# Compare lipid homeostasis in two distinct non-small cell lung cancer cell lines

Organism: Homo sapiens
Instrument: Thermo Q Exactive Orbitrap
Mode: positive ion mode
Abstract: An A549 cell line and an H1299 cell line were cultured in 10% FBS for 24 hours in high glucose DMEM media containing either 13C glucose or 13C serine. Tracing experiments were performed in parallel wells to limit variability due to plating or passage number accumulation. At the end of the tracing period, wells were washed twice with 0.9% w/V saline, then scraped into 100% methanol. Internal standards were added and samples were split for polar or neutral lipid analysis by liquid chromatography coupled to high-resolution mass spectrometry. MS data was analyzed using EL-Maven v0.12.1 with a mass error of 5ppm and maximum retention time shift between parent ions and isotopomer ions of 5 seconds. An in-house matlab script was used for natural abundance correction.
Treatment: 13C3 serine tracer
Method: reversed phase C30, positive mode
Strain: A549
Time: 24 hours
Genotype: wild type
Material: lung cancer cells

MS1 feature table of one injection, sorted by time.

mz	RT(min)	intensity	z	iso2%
262.2286	1.03	8.2e5	-	-
316.2758	1.03	7.4e5	-	-
448.2916	1.03	6.6e5	1	-
293.2709	1.03	5.8e5	-	-
288.2444	1.03	5.4e5	-	-
279.2552	1.03	5.1e5	-	-
247.2177	1.03	5.0e5	-	-
290.2599	1.03	4.4e5	-	-
221.2020	1.03	4.3e5	1	-
464.3752	1.03	4.3e5	-	-
318.2912	1.03	3.9e5	-	-
219.1864	1.03	3.8e5	-	-
264.2442	1.03	3.6e5	-	-
225.2079	1.03	3.2e5	1	11
249.2333	1.03	3.1e5	-	-
702.6521	1.03	3.0e5	1	-
210.1972	1.03	2.9e5	1	-
235.1812	1.03	2.4e5	-	-
292.2755	1.03	2.3e5	-	-
281.2707	1.03	2.2e5	-	-
265.2395	1.03	2.1e5	-	-
359.3177	1.03	2.1e5	-	-
237.1968	1.03	2.1e5	1	-
238.2285	1.03	1.9e5	-	-
253.1917	1.03	1.8e5	-	-
266.2598	1.03	1.8e5	-	-
314.2601	1.03	1.8e5	-	-
744.6636	1.07	5.6e5	1	-
699.6061	1.07	5.5e5	1	-
466.8187	1.07	4.4e5	1	-
282.2797	1.07	4.2e5	1	-
513.8443	1.07	3.9e5	-	-
728.6691	1.07	3.7e5	1	-
298.2745	1.07	2.9e5	1	-
260.0907	1.07	2.4e5	-	-
679.6375	1.07	2.3e5	1	-
774.6739	1.07	2.1e5	1	-
467.8029	1.07	2.0e5	-	-
400.3218	1.07	2.0e5	-	-
509.8500	1.07	1.9e5	-	-
729.6171	1.07	1.8e5	-	-
484.8291	1.07	1.8e5	-	-
490.8188	1.07	3.5e5	1	-
379.0146	1.07	2.2e5	-	-
371.0549	1.08	2.6e5	1	-
389.0654	1.08	2.0e5	1	-
250.0619	1.55	1.9e5	-	-
540.3330	1.56	2.4e5	1	8
245.1533	1.57	2.0e5	-	-
231.1375	1.57	5.0e5	-	-
416.2099	1.57	3.6e5	1	-
430.2260	1.57	1.9e5	-	-
580.3237	1.59	7.8e5	1	7
638.3654	1.63	2.9e5	1	-
388.2542	1.64	4.6e5	-	-
535.2656	1.64	4.5e5	1	7
370.0578	1.64	2.2e5	-	-
460.3119	1.65	2.2e5	-	-
283.1752	1.66	4.0e5	-	-
562.3803	1.66	1.7e5	1	-
432.2807	1.66	3.5e5	-	-
346.9817	1.69	8.5e5	1	10
318.9505	1.69	1.7e5	-	-
239.1490	1.70	4.4e5	-	-
508.9784	1.70	2.5e5	-	-
404.9405	1.71	3.6e5	-	-
300.2017	1.71	2.4e5	-	-
327.2014	1.71	2.0e5	-	-
344.2280	1.72	4.3e5	-	-
416.2856	1.72	3.3e5	-	-
300.9027	1.73	4.4e5	-	-
242.9442	1.73	4.2e5	-	-
372.2592	1.73	3.6e5	-	-
476.3070	1.73	2.6e5	-	-
518.3540	1.73	2.6e5	1	-
289.1620	1.73	2.1e5	-	-
284.1258	1.74	2.6e5	-	-
311.2064	1.74	2.3e5	-	-
239.2482	1.74	3.1e5	-	-
676.4666	1.74	3.1e5	2	-
472.3300	1.74	2.2e5	-	-
632.4388	1.76	8.5e5	2	-
552.3841	1.76	5.4e5	-	-
530.3720	1.76	5.1e5	2	-
654.4536	1.76	4.6e5	2	-
574.3985	1.76	4.6e5	2	-
705.9881	1.76	3.6e5	-	-
625.4318	1.76	3.2e5	-	-
750.5212	1.77	9.1e5	1	-
668.4681	1.77	8.9e5	2	-
697.4899	1.77	8.6e5	2	-
626.4426	1.77	8.6e5	3	-
808.5634	1.77	8.5e5	1	-
610.4255	1.77	8.3e5	2	-
712.4954	1.77	8.1e5	2	-
486.3455	1.77	7.9e5	2	-
692.4795	1.77	7.7e5	-	-
508.3584	1.77	7.6e5	2	-
694.4881	1.77	7.6e5	3	-
631.1148	1.77	7.3e5	-	-
660.7996	1.77	7.1e5	3	-
634.4379	1.77	6.9e5	-	-
675.1409	1.77	6.9e5	-	-
611.7672	1.77	6.9e5	3	-
650.4612	1.77	6.8e5	3	-
581.4048	1.77	6.8e5	2	-
645.7902	1.77	6.8e5	3	-
763.5304	1.77	6.7e5	2	-
603.4170	1.77	6.6e5	2	-
430.3013	1.77	6.6e5	-	-
646.9577	1.77	6.6e5	-	-
655.7939	1.77	6.4e5	3	-
879.6134	1.77	6.4e5	2	-
683.4733	1.77	6.3e5	2	-
689.8181	1.77	6.1e5	3	-
794.5472	1.77	6.1e5	-	-
587.7487	1.77	6.1e5	3	-
704.8268	1.77	5.8e5	3	-
665.1375	1.77	5.8e5	3	-
577.7445	1.77	5.7e5	3	-
910.6311	1.77	5.5e5	-	-
602.7577	1.77	5.4e5	-	-
872.6078	1.77	5.4e5	2	-
457.3244	1.77	5.3e5	-	-
479.3374	1.77	5.2e5	2	-
728.5097	1.77	5.1e5	3	-
736.5057	1.77	5.0e5	-	-
807.5578	1.77	5.0e5	2	-
735.0091	1.77	4.9e5	-	-
597.7531	1.77	4.9e5	-	-
675.8085	1.77	4.8e5	-	-
756.5240	1.77	4.8e5	2	-
267.1804	1.77	4.6e5	-	-
785.5442	1.77	4.5e5	2	-
576.3955	1.77	4.4e5	-	-
501.3502	1.77	4.4e5	-	-
348.3259	1.77	4.2e5	-	-
723.8405	1.77	4.2e5	3	-
793.0521	1.77	4.2e5	-	-
709.1644	1.77	4.1e5	3	-
553.7255	1.77	4.0e5	-	-
952.6683	1.77	3.9e5	2	-
930.6480	1.77	3.9e5	2	-
733.8486	1.77	3.9e5	3	-
838.5732	1.77	3.8e5	-	-
435.3113	1.77	3.8e5	-	-
727.5006	1.77	3.7e5	-	-
534.3772	1.77	3.7e5	-	-
743.1865	1.77	3.7e5	3	-
612.7610	1.77	3.7e5	-	-
545.3751	1.77	3.5e5	-	-
678.4640	1.77	3.5e5	-	-
302.8996	1.77	3.4e5	-	-
733.1827	1.77	3.4e5	-	-
749.5135	1.77	3.1e5	-	-
598.4211	1.77	3.0e5	-	-
954.6583	1.77	2.9e5	-	-
753.5279	1.77	2.8e5	-	-
360.8583	1.77	2.7e5	-	-
358.8612	1.77	2.6e5	-	-
326.2172	1.77	2.5e5	-	-
245.1359	1.77	2.5e5	-	-
682.4851	1.79	9.3e5	2	-
268.2118	1.79	9.3e5	-	-
755.5324	1.79	9.2e5	2	-
806.5669	1.79	8.7e5	2	-
488.3431	1.79	8.5e5	-	-
726.5107	1.79	8.4e5	2	-
653.4640	1.79	8.3e5	2	-
551.3955	1.79	8.3e5	2	-
835.5872	1.79	8.1e5	2	-
386.2749	1.79	8.0e5	-	-
590.4113	1.79	7.9e5	1	-
493.3532	1.79	7.9e5	2	-
822.5789	1.79	7.7e5	-	-
522.3743	1.79	7.5e5	2	-
641.1188	1.79	7.3e5	3	-
813.5742	1.79	7.2e5	2	-
356.2641	1.79	7.1e5	-	-
597.0919	1.79	6.9e5	3	-
770.5380	1.79	6.9e5	2	-
679.8129	1.79	6.8e5	3	-
621.7716	1.79	6.8e5	3	-
582.4160	1.79	6.7e5	3	-
685.1473	1.79	6.7e5	3	-
592.4195	1.79	6.6e5	3	-
690.9828	1.79	6.5e5	-	-
607.0959	1.79	6.4e5	3	-
464.3326	1.79	6.3e5	-	-
821.5734	1.79	6.3e5	2	-
532.3695	1.79	6.3e5	-	-
212.1645	1.79	6.2e5	-	-
741.5155	1.79	6.2e5	2	-
798.5692	1.79	5.9e5	2	-
606.4351	1.79	5.9e5	3	-
636.4478	1.79	5.9e5	3	-
857.6002	1.79	5.8e5	2	-
864.6079	1.79	5.8e5	2	-
500.3610	1.79	5.8e5	2	-
842.5953	1.79	5.8e5	2	-
